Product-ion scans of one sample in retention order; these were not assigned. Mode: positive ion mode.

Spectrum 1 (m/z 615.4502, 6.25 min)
strong (>30%): 227.2011
medium (5-30%): 615.4510 228.2044 597.4212 133.0864 598.4233 89.0603
weak (<5%): 177.1124

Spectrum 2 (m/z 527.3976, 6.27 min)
strong (>30%): 227.2012
medium (5-30%): 228.2043 509.3688
weak (<5%): 527.3995 510.3708 89.0604 133.0862

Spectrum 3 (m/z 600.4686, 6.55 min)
strong (>30%): 600.4656 89.0619 177.1115 133.0879 583.4406
medium (5-30%): 178.1198 85.1027 451.2307 597.3596 322.1962 311.2005 166.0910 415.2539 102.0683 227.2035 257.2475 241.2195 97.1016

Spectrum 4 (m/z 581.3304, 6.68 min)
strong (>30%): 581.3292 227.2009 521.3105
medium (5-30%): 461.2856 579.3506 522.3081 401.2657 228.2050 177.1115 255.2338
weak (<5%): 161.1348 519.3192 117.0903 124.0811 520.3344 133.0844 271.2340 462.2929

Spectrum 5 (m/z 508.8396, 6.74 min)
strong (>30%): 227.2011 255.2330
medium (5-30%): 133.0863 89.0594 507.2962 256.2375 228.2062 177.1120
weak (<5%): 500.3318 465.3347 85.1029 506.3193

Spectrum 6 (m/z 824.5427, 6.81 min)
strong (>30%): 824.5431
weak (<5%): 255.2334 595.3289 256.2358 820.5911

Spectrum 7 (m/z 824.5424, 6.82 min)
strong (>30%): 824.5433
weak (<5%): 255.2314 595.3286 256.2362 596.3341 821.5998

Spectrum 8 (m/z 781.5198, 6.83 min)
strong (>30%): 779.5132
medium (5-30%): 781.5201

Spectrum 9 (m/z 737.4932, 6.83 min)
strong (>30%): 735.4872
medium (5-30%): 737.4943

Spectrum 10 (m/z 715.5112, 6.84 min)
strong (>30%): 255.2326
medium (5-30%): 256.2365 713.5040 133.0861 89.0603
weak (<5%): 177.1128

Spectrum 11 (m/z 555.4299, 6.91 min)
strong (>30%): 255.2327
medium (5-30%): 256.2356 537.4008 555.4316
weak (<5%): 538.4048

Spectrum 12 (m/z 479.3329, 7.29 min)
strong (>30%): 479.3373 283.2622
medium (5-30%): 89.0594 133.0881 284.2650 102.0700 221.1478 476.3586 283.1734 307.1766 134.1026 177.1158 392.1919 265.1679 275.1428 347.2306 269.2261 239.2322

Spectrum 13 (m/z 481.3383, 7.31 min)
strong (>30%): 283.2635 133.0855
medium (5-30%): 284.2676 89.0593 177.1127 479.3381 134.0904 155.1025 239.2356
weak (<5%): 123.1182 149.1324 309.2519 87.0446 221.1392 285.2614 131.0713 188.1065

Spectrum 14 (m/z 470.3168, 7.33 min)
strong (>30%): 283.2646
medium (5-30%): 284.2635 470.3226 239.2391 102.0700 144.0781 133.0858
weak (<5%): 166.0917 107.0877 240.2473 232.1283 89.0588 467.5490 351.2014 377.2189 199.1223

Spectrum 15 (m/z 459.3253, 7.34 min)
strong (>30%): 283.2633 133.0859 284.2687
medium (5-30%): 89.0604 177.1150 285.2669
weak (<5%): 95.0848 134.0904 140.8214 175.0928 131.0686 87.0437 309.1758 155.1099

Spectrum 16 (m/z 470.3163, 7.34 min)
strong (>30%): 283.2639
medium (5-30%): 284.2644 89.0604 239.2386 133.0860 144.0826 470.3183
weak (<5%): 177.1127 97.1023 103.0441 95.0863

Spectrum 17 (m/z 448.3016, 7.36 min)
strong (>30%): 283.2632
medium (5-30%): 284.2688 177.1195 239.2333 98.9844 285.2675 233.1327 221.2204 89.0574 255.2322 210.1176 133.0860 123.1161 390.2741 113.0980
weak (<5%): 166.0949 171.1394 188.1134

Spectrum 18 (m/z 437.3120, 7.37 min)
strong (>30%): 283.2631 89.0616
medium (5-30%): 133.0862 98.9836 284.2678 177.1128 95.0886 175.0933
weak (<5%): 155.0989 131.0697 177.0844 285.2716 81.0715 283.1733 391.2343 102.0675 239.2401

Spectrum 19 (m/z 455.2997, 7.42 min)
strong (>30%): 455.2983
medium (5-30%): 396.2281 453.2522 98.9878 123.1140 395.3108 453.5278 395.7398 111.0770 134.1101 208.1404 129.0905 179.1870 326.2489 366.2018 212.1807 275.2786 291.2317

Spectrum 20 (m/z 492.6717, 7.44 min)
strong (>30%): 309.2792
medium (5-30%): 89.0588 310.2847 255.2344 133.0876 168.1102 221.1398 283.2648 177.1156 102.0688 321.2419 95.0850 90.0670 311.2848 232.8633 311.2097 164.0999 87.0449

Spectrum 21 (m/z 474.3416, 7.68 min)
strong (>30%): 309.2790
medium (5-30%): 459.3695 471.3242 283.2642 310.2793 199.1247 177.1064 307.0958 134.1062 79.0654 472.3146
weak (<5%): 133.0907 265.1604 155.0942 169.1987 251.0590 309.1871 459.2800

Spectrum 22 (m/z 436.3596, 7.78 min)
strong (>30%): 98.9838
medium (5-30%): 116.9936 149.0947 374.1027 195.1686 418.2730 199.0010 121.0998 198.0106
weak (<5%): 85.1019 227.1991 391.3375 100.9891 375.3368 351.2451 434.2126

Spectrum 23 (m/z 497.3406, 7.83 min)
strong (>30%): 497.3451 311.2961 494.5580 177.1145
medium (5-30%): 227.2058 495.5717 103.0399 89.0645 171.1388 312.3039 116.9994 151.1442 418.1109 494.8231 207.1200 333.3201 382.1993 147.1117

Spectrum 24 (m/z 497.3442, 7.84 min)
strong (>30%): 311.2949 497.3451 133.0875
medium (5-30%): 312.2951 494.5663 177.1140 89.0599 494.8166 155.1001 135.1152 233.1815 123.1135 494.3694 265.1675 153.1610 313.3069
weak (<5%): 87.0455 495.5762

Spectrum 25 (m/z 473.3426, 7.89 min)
strong (>30%): 311.2960
medium (5-30%): 133.0857 312.3000 177.1126 89.0601
weak (<5%): 124.0824 95.0863 267.2604 221.1417 283.2690 87.0432

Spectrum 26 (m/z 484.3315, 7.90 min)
strong (>30%): 311.2928
medium (5-30%): 312.2971 89.0593 267.2727 313.2967
weak (<5%): 83.0865 221.1431 177.1204 309.1888 481.2727 95.0821 85.1021

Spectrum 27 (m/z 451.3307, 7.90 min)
strong (>30%): 311.2961 133.0861
medium (5-30%): 89.0597 177.1151 87.0470 267.2704 312.2927 221.1365 175.1330 98.9864 123.1160 204.1347 283.1744
weak (<5%): 265.1629 324.0829 369.6953 268.2672 160.1091

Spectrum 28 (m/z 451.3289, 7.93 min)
strong (>30%): 311.2954
medium (5-30%): 133.0860 89.0608 312.3023 177.1143 313.3008 265.1681 221.1374
weak (<5%): 155.1006 90.0650 267.2639 97.1029 81.0702 175.1315

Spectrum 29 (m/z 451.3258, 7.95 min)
strong (>30%): 311.2956
medium (5-30%): 312.2926 177.1118 268.2718 351.3251 89.0609 133.0909 267.2585 131.0976 87.0494 449.4241 283.1685 267.1782 411.3609 310.2313 449.2976 236.0929 256.2925

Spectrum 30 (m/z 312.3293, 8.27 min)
strong (>30%): 312.3260
weak (<5%): 133.1098 269.3071 310.1460 295.7867

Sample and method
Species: Homo sapiens
Mass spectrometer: maXis
Study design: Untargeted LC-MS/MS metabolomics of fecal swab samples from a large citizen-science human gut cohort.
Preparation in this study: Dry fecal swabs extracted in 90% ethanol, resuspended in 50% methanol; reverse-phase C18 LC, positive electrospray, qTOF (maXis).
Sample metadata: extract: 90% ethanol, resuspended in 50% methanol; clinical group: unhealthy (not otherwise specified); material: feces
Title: AmericanGut3K dataset
MassIVE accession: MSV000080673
